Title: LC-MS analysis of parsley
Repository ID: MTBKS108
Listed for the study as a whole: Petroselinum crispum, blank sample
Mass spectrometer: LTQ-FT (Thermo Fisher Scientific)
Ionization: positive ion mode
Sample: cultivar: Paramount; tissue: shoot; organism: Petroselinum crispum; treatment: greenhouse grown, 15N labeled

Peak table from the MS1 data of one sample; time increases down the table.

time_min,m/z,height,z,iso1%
38.02,615.2504,2.6e4,-,-
38.05,483.2803,6.9e4,1,23
38.05,434.2024,3.4e4,-,-
38.05,526.2190,3.1e4,-,-
38.05,884.4139,3.0e4,1,48
38.05,650.0288,3.0e4,-,-
38.09,717.2560,5.8e4,1,35
38.09,877.3671,2.6e4,1,52
38.09,476.2705,2.2e4,-,-
38.11,425.1740,2.9e4,-,-
38.11,480.4757,2.4e4,-,-
38.11,690.6816,2.4e4,-,-
38.15,821.3403,5.1e4,-,-
38.15,315.1028,4.7e4,1,14
38.15,531.2241,3.8e4,-,-
38.15,581.6263,3.6e4,-,-
38.15,526.2345,3.4e4,-,-
38.15,650.0507,3.1e4,-,-
38.15,1053.2699,3.1e4,1,50
38.15,736.7223,2.3e4,-,-
38.15,1393.3199,2.3e4,1,82
38.18,344.1339,5.0e4,-,-
38.18,465.2334,4.7e4,1,22
38.18,875.3511,3.5e4,1,41
38.18,354.1760,3.3e4,-,-
38.18,518.2448,3.3e4,1,15
38.21,447.2229,6.5e4,1,21
38.21,309.1908,5.5e4,1,29
38.21,797.3400,3.6e4,1,39
38.21,333.1909,2.7e4,-,-
38.28,309.1908,1.1e5,1,15
38.28,578.2479,5.5e4,1,31
38.28,581.6357,3.0e4,-,-
38.28,526.2426,2.6e4,-,-
38.28,573.2758,2.5e4,-,-
38.28,519.2325,2.3e4,1,24
38.31,478.1921,8.3e4,1,23
38.31,627.1926,4.3e4,1,30
38.31,644.2190,2.3e4,-,-
38.35,528.1926,4.4e4,-,-
38.35,425.0927,2.7e4,1,19
38.38,454.2284,4.0e4,1,20
38.38,673.2836,3.3e4,1,31
38.38,650.0762,2.2e4,-,-
38.41,611.1609,4.0e4,1,32
38.41,510.2183,2.6e4,-,-
38.41,581.6470,2.5e4,-,-
38.44,456.2077,3.4e4,1,15
38.44,613.9520,2.3e4,-,-
38.48,670.2348,2.2e4,-,-
38.51,358.2257,7.7e4,1,17
38.51,561.2181,3.2e4,-,-
38.51,581.6554,2.9e4,-,-
38.54,295.1572,8.9e4,1,11
38.54,423.1629,8.0e4,1,17
38.54,650.0585,2.6e4,-,-
38.54,613.9461,2.1e4,-,-
38.57,430.2649,1.0e5,1,19
38.60,348.2018,5.7e4,-,-
38.60,1453.3397,5.6e4,1,86
38.60,427.1238,3.4e4,1,27
38.60,563.2867,3.1e4,-,-
38.60,402.2267,2.7e4,-,-
38.60,727.1162,2.4e4,-,-
38.63,407.1890,2.8e4,-,-
38.66,417.1758,3.4e4,1,24
38.66,1247.3690,3.3e4,1,54
38.70,526.2693,3.2e4,-,-
38.70,650.0862,3.0e4,-,-
38.70,613.9725,2.4e4,-,-
38.70,554.2448,2.2e4,1,31
38.70,480.5069,2.2e4,-,-
38.70,521.1906,2.2e4,1,28
38.74,449.2384,2.3e4,-,-
38.77,484.2757,7.0e4,1,23
38.77,209.1537,4.0e4,-,-
38.77,209.1528,2.7e4,-,-
38.77,480.4912,2.4e4,-,-
38.80,309.1908,7.3e4,1,12
38.80,741.2034,3.9e4,1,50
38.80,404.1553,2.9e4,-,-
38.80,535.1087,2.2e4,-,-
38.83,652.3578,4.0e4,1,24
38.83,571.2787,3.3e4,1,22
38.83,650.0891,2.1e4,-,-
38.86,645.2558,5.3e4,1,22
38.86,382.2073,4.2e4,-,-
38.86,404.2281,3.8e4,1,19
38.86,829.2042,3.7e4,1,30
38.86,757.2198,2.9e4,1,38
38.89,592.3546,9.0e4,1,32
38.89,385.2434,6.2e4,1,18
38.89,547.2967,4.8e4,1,30
38.89,549.1245,4.1e4,1,27
38.89,569.2785,2.6e4,1,29
38.89,667.1512,2.3e4,1,31
38.91,355.0978,3.5e4,1,21
38.91,581.6458,3.2e4,-,-
38.91,613.9618,2.4e4,-,-
38.91,372.2230,2.2e4,-,-
38.91,736.7509,2.2e4,-,-
38.94,650.0757,3.0e4,-,-
38.94,538.2863,2.4e4,1,31
38.98,482.2601,6.8e4,1,26
38.98,354.1759,3.0e4,1,10
38.98,284.1705,2.9e4,-,-
38.98,183.0864,2.5e4,-,-
38.98,450.1974,2.4e4,-,-
39.01,595.1664,6.8e4,-,-
39.01,363.1650,2.8e4,-,-
39.05,333.1903,3.9e4,-,-
39.05,451.1238,2.5e4,1,18
39.05,365.1028,2.3e4,-,-
39.08,389.2171,4.4e4,-,-
39.08,349.1290,2.2e4,-,-
39.08,536.1976,2.2e4,-,-
39.11,372.2049,5.5e4,1,16
39.11,309.1363,2.9e4,-,-
39.11,522.2185,2.7e4,-,-
39.14,638.3597,9.4e4,1,24
39.14,581.6297,2.5e4,-,-
39.14,526.2396,2.5e4,-,-
39.14,650.0576,2.4e4,-,-
39.17,463.1400,9.3e4,1,24
39.17,521.2596,4.8e4,1,24
39.17,561.2180,4.7e4,1,27
39.17,661.3069,2.6e4,1,30
39.17,575.2502,2.5e4,1,30
39.17,582.2757,2.3e4,1,23
39.20,726.4120,6.7e4,1,31
39.20,460.3117,5.4e4,1,21
39.20,453.2097,5.0e4,1,29
39.20,536.2735,4.7e4,1,19
39.20,665.3747,3.5e4,1,32
39.20,581.6347,2.9e4,-,-
39.20,315.1801,2.6e4,1,16
39.23,371.2275,3.7e4,-,-
39.23,997.2982,2.4e4,1,49
39.26,483.2802,4.3e4,1,26
39.29,438.1971,2.7e4,1,29
39.33,526.2498,9.5e4,1,25
39.33,622.2742,3.6e4,1,23
39.37,430.2284,2.4e4,1,24
39.37,526.2584,2.3e4,-,-
39.37,581.6555,2.2e4,-,-
39.40,521.2021,3.9e4,1,30
39.40,556.2394,3.6e4,1,29
39.40,422.2023,3.2e4,-,-
39.40,714.1882,2.2e4,1,30
39.43,697.1393,7.5e4,1,32
39.47,432.2595,4.5e4,1,24
39.47,581.6181,2.6e4,-,-
39.47,526.2251,2.3e4,-,-
39.47,613.9292,2.2e4,-,-
39.50,859.2149,7.3e4,1,40
39.50,790.4230,7.1e4,1,37
39.50,404.2281,6.3e4,1,19
39.50,562.2711,3.8e4,1,22
39.50,813.2094,3.6e4,1,36
39.50,369.1910,3.3e4,1,13
39.50,605.2975,2.5e4,-,-
39.50,425.1574,2.2e4,-,-
39.53,786.4133,3.9e4,1,30
39.53,595.1663,3.4e4,1,28
39.53,613.2497,3.2e4,1,47
39.53,442.2650,2.9e4,1,24
39.53,519.2441,2.9e4,-,-
39.53,526.2395,2.9e4,-,-
39.57,607.3131,4.4e4,1,27
39.57,866.4392,4.1e4,1,54
39.57,631.2606,3.3e4,1,30
39.57,648.2867,2.9e4,1,33
39.57,339.0924,2.9e4,-,-
39.60,509.2231,1.1e5,1,19
39.60,681.1667,5.9e4,1,32
39.60,445.2071,3.3e4,-,-
39.64,625.1767,4.2e4,1,37
39.64,485.1918,2.2e4,-,-
39.67,550.3436,1.1e5,1,25
39.67,321.1728,6.4e4,-,-
39.67,615.3046,3.3e4,1,37
39.67,565.1192,3.0e4,1,28
39.67,613.9557,2.4e4,-,-
39.67,465.2332,2.3e4,1,19
39.67,689.2820,2.2e4,-,-
39.70,550.1771,8.6e4,1,28
39.73,479.2126,4.9e4,1,23
39.73,581.6469,3.4e4,-,-
39.73,549.1242,3.3e4,1,26
39.73,736.7471,2.2e4,-,-
39.73,480.4940,2.2e4,-,-
39.76,379.1760,4.0e4,1,17
39.76,499.2389,3.3e4,1,24
39.76,425.0928,2.8e4,-,-
39.79,395.1499,5.4e4,1,16
39.79,478.2284,3.0e4,1,26
39.79,374.2140,2.5e4,1,39
39.79,581.6549,2.4e4,-,-
39.79,526.2619,2.2e4,-,-
39.79,650.0829,2.2e4,-,-
